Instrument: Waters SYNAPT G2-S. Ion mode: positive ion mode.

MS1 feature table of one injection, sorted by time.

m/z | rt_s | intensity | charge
211.132 | 205 | 1.2e3 | -
428.160 | 205 | 8.8e2 | -
413.141 | 205 | 6.6e2 | -
209.939 | 205 | 5.9e2 | -
261.149 | 205 | 3.7e2 | -
409.145 | 208 | 1.8e3 | -
203.109 | 208 | 1.5e3 | -
231.098 | 208 | 5.4e2 | -
163.076 | 213 | 2.2e3 | -
140.069 | 213 | 2.2e3 | -
341.176 | 213 | 2.2e3 | -
309.131 | 213 | 2.1e3 | -
253.180 | 213 | 1.9e3 | -
129.067 | 213 | 1.8e3 | -
547.197 | 213 | 1.1e3 | -
159.957 | 213 | 9.8e2 | -
144.993 | 213 | 8.7e2 | -
139.076 | 213 | 8.4e2 | -
370.153 | 213 | 7.9e2 | -
309.168 | 216 | 1.2e3 | -
401.141 | 216 | 8.9e2 | -
184.885 | 216 | 4.4e2 | -
215.017 | 216 | 3.2e2 | -
394.196 | 221 | 1.7e3 | -
305.136 | 221 | 1.2e3 | -
300.125 | 221 | 7.1e2 | -
259.098 | 221 | 6.7e2 | -
137.097 | 225 | 1.5e3 | -
213.111 | 225 | 1.4e3 | -
173.079 | 225 | 7.5e2 | -
102.014 | 225 | 4.9e2 | -
309.937 | 225 | 4.4e2 | -
214.917 | 225 | 3.9e2 | -
255.157 | 225 | 3.7e2 | -
269.909 | 225 | 3.4e2 | -
467.183 | 225 | 2.9e2 | -
161.097 | 229 | 1.9e3 | -
231.102 | 229 | 1.1e3 | -
273.112 | 229 | 7.2e2 | -
211.062 | 229 | 7.1e2 | -
213.922 | 229 | 3.0e2 | -
229.082 | 233 | 2.0e3 | -
121.102 | 233 | 1.9e3 | -
271.152 | 233 | 1.8e3 | -
263.090 | 233 | 1.7e3 | -
229.067 | 233 | 1.4e3 | -
413.213 | 233 | 1.2e3 | -
343.138 | 233 | 8.8e2 | -
147.045 | 233 | 7.4e2 | -
274.143 | 233 | 6.9e2 | -
303.074 | 233 | 5.7e2 | -
152.986 | 233 | 4.8e2 | -
119.049 | 233 | 4.8e2 | -
153.067 | 233 | 3.9e2 | -
485.198 | 233 | 3.8e2 | -
103.956 | 233 | 3.5e2 | -
389.815 | 233 | 3.0e2 | -
110.976 | 233 | 3.0e2 | -
189.091 | 236 | 2.0e3 | -
405.114 | 236 | 1.7e3 | -
443.151 | 236 | 1.6e3 | -
391.131 | 236 | 1.4e3 | -
421.110 | 236 | 7.5e2 | -
101.940 | 236 | 4.1e2 | -
277.104 | 236 | 3.2e2 | -
423.127 | 241 | 1.7e3 | -
153.020 | 241 | 9.8e2 | -
114.972 | 241 | 7.4e2 | -
139.112 | 241 | 5.0e2 | -
179.069 | 244 | 8.7e2 | -
142.967 | 244 | 8.2e2 | -
201.956 | 244 | 6.9e2 | -
309.078 | 244 | 3.7e2 | -
247.893 | 244 | 3.2e2 | -
471.183 | 249 | 1.7e3 | -
135.117 | 249 | 1.6e3 | -
523.254 | 249 | 7.6e2 | 1
135.992 | 249 | 3.1e2 | -
278.175 | 253 | 2.2e3 | -
209.049 | 253 | 2.1e3 | -
281.099 | 253 | 2.0e3 | -
345.205 | 253 | 9.0e2 | -
556.144 | 253 | 5.1e2 | -
183.114 | 253 | 4.5e2 | -
136.048 | 253 | 3.8e2 | -
398.126 | 257 | 1.8e3 | -
363.216 | 257 | 1.5e3 | -
340.151 | 257 | 1.3e3 | -
303.079 | 257 | 1.3e3 | -
435.197 | 257 | 1.1e3 | -
187.148 | 257 | 2.8e2 | -
409.147 | 261 | 2.2e3 | -
221.116 | 261 | 1.9e3 | -
122.028 | 261 | 1.8e3 | -
141.959 | 261 | 1.6e3 | -
221.079 | 261 | 1.5e3 | -
185.117 | 261 | 1.4e3 | -
167.107 | 261 | 1.4e3 | -
505.241 | 261 | 7.2e2 | -
413.142 | 264 | 1.6e3 | -
455.185 | 264 | 1.3e3 | -
124.008 | 264 | 1.2e3 | -
229.155 | 264 | 7.8e2 | -
237.109 | 264 | 6.5e2 | -
192.923 | 264 | 5.5e2 | -
327.170 | 264 | 4.0e2 | -
303.171 | 264 | 3.7e2 | -
271.205 | 264 | 3.5e2 | -
128.063 | 269 | 2.2e3 | -
131.086 | 269 | 2.2e3 | -
119.086 | 269 | 2.2e3 | -
226.144 | 269 | 2.1e3 | -
183.117 | 269 | 2.0e3 | -
189.127 | 269 | 1.7e3 | -
213.127 | 269 | 1.6e3 | -
157.101 | 269 | 1.6e3 | -
109.102 | 269 | 1.6e3 | -
171.117 | 269 | 1.4e3 | -
301.162 | 269 | 1.4e3 | -
175.113 | 269 | 1.4e3 | -
181.122 | 269 | 1.3e3 | -
145.064 | 269 | 1.2e3 | -
237.148 | 269 | 1.2e3 | -
173.096 | 269 | 1.1e3 | -
155.086 | 269 | 1.1e3 | -
161.133 | 269 | 1.1e3 | -
141.070 | 269 | 1.1e3 | -
203.142 | 269 | 1.1e3 | -
207.137 | 269 | 9.7e2 | -
187.076 | 269 | 9.2e2 | -
175.149 | 269 | 7.9e2 | -
337.163 | 269 | 6.9e2 | -
275.126 | 273 | 1.9e3 | -
285.185 | 273 | 1.9e3 | -
303.195 | 273 | 1.4e3 | -
211.133 | 273 | 5.7e2 | -
116.951 | 273 | 4.2e2 | -
233.154 | 277 | 1.7e3 | -
342.227 | 277 | 9.7e2 | -
289.105 | 277 | 4.9e2 | -
193.917 | 277 | 3.2e2 | -
112.956 | 281 | 1.0e3 | -
154.967 | 281 | 5.7e2 | -
196.913 | 281 | 5.3e2 | -
207.108 | 281 | 5.2e2 | -
269.912 | 281 | 4.3e2 | -
193.131 | 281 | 3.6e2 | -
291.121 | 286 | 1.6e3 | -
432.126 | 286 | 1.4e3 | -
191.144 | 286 | 1.3e3 | -
307.152 | 286 | 4.5e2 | -
137.964 | 286 | 3.1e2 | -
457.203 | 289 | 2.2e3 | -
279.121 | 289 | 1.7e3 | -
453.208 | 289 | 1.5e3 | -
158.962 | 289 | 1.1e3 | -
385.117 | 289 | 6.0e2 | -
231.100 | 289 | 5.4e2 | -
479.187 | 289 | 4.3e2 | -
232.985 | 289 | 3.6e2 | -
163.076 | 293 | 2.0e3 | -
125.987 | 293 | 1.5e3 | -
151.923 | 293 | 1.3e3 | -
309.937 | 293 | 4.5e2 | -
187.127 | 293 | 4.4e2 | -
309.176 | 297 | 5.5e2 | -
357.843 | 297 | 3.4e2 | -
307.859 | 297 | 3.1e2 | -
279.864 | 297 | 2.6e2 | -
215.144 | 297 | 2.4e2 | -
276.159 | 301 | 1.9e3 | -
126.972 | 301 | 1.5e3 | -
203.071 | 301 | 1.4e3 | -
250.900 | 301 | 8.4e2 | -
251.125 | 301 | 8.1e2 | -
181.933 | 301 | 5.6e2 | -
124.956 | 301 | 5.2e2 | -
247.892 | 301 | 3.0e2 | -
102.014 | 301 | 2.7e2 | -
177.958 | 301 | 2.5e2 | -
143.960 | 301 | 2.5e2 | -
283.086 | 305 | 2.1e3 | -
268.910 | 305 | 2.0e3 | -
449.177 | 305 | 1.9e3 | -
251.165 | 305 | 1.8e3 | -
265.143 | 305 | 1.7e3 | -
263.127 | 305 | 1.1e3 | -
223.907 | 305 | 9.3e2 | -
245.117 | 305 | 8.8e2 | -
191.940 | 305 | 8.1e2 | -
345.181 | 305 | 7.0e2 | -
196.976 | 305 | 4.3e2 | -
389.815 | 305 | 3.7e2 | -
285.073 | 305 | 3.7e2 | -
201.887 | 305 | 3.5e2 | -
280.095 | 305 | 3.0e2 | -
400.161 | 305 | 2.9e2 | -
385.146 | 309 | 1.8e3 | -
181.086 | 309 | 1.5e3 | -
427.159 | 309 | 5.6e2 | -
